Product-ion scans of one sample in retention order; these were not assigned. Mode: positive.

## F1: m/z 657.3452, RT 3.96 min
strong (>30%): 185.167 201.124 213.161 373.206 655.341
medium (5-30%): 86.101 136.078 173.129 187.072 213.096 214.162 227.104 229.118 229.153 242.145 246.095 286.150 286.170 314.200 328.184 358.201 367.228

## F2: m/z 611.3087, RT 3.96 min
strong (>30%): 173.129 201.125
medium (5-30%): 129.107 136.079 147.119 159.094 171.116 174.134 185.167 187.107 187.146 199.183 215.141 219.153 227.176 229.157 235.110 242.146 257.162 263.135 264.143 342.198

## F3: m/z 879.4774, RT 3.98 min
strong (>30%): 242.150 355.231 406.198 484.275 647.339 648.337 760.417 879.477
medium (5-30%): 243.133 277.154 293.115 327.239 342.204 371.189 385.211 456.284 485.273 519.290 525.259 548.275 619.340 761.431

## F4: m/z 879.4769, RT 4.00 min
strong (>30%): 242.149 355.238 484.274 647.337 648.349 760.421 879.481
medium (5-30%): 229.156 342.199 371.197 385.212 406.196 413.239 456.281 485.275 525.250 534.247 548.272 602.321 619.351 761.427 861.467

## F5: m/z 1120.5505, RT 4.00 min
strong (>30%): 628.327 1120.563
medium (5-30%): 156.093 213.087 229.155 398.156 404.198 493.230 534.226 629.329 734.333 741.436 742.801 800.377 820.862 890.382 891.388 897.267 989.470 990.475 1093.711 1101.230

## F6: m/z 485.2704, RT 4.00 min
strong (>30%): 129.105 159.092 187.108 199.183 229.157 245.115 355.265 371.168
medium (5-30%): 86.102 102.058 120.086 136.077 185.092 197.167 211.146 239.110 243.136 243.173 246.116 263.141 284.137 332.139

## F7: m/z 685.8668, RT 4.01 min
strong (>30%): 187.146 215.139 310.212 343.195
medium (5-30%): 86.101 189.131 197.129 216.138 229.153 249.159 254.153 272.160 310.152 311.216 328.223 392.183 444.244 491.283 538.261 581.296 606.306 652.336

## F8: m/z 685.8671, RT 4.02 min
strong (>30%): 86.102 187.145 215.139 310.211 328.223 343.196
medium (5-30%): 120.084 142.124 159.093 189.123 197.130 199.182 229.154 249.160 254.150 277.153 311.212 356.209 463.290 606.316 652.341 685.870

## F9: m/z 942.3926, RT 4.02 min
strong (>30%): 501.173 572.223 611.346 643.260 756.336 942.399
medium (5-30%): 229.154 244.128 263.140 502.186 601.319 602.330 612.344 644.268 716.360 757.354 759.362 855.396 940.450 940.520 940.567 940.809

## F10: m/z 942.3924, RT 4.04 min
strong (>30%): 187.111 218.126 229.154 369.128 383.207 388.103 501.180 502.270 572.236 611.331 643.264 671.860 700.331 710.913 740.700 751.392 756.332 757.327 855.414 939.411 940.480 942.387

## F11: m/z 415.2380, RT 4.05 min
strong (>30%): 120.084 129.106 150.060 159.092 183.151 229.157 326.167
medium (5-30%): 130.073 155.082 157.107 170.066 185.092 211.143 225.170 230.162 242.193 245.126 258.163 276.164 327.172 355.284 383.278

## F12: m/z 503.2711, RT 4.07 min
strong (>30%): 120.084 130.067 136.078 147.078 159.093 185.165 201.125 213.160 248.125 284.138 312.230
medium (5-30%): 86.103 187.110 214.164 217.138 229.120 229.159 231.099 243.136 256.143 367.181 385.184

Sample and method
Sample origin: Mus musculus
MS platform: maXis 4G
Treatment: PLT bile acid gavage
Extract: methanol-water (7:3)
Material: duodenum
Study: Bile acids gavage experiment
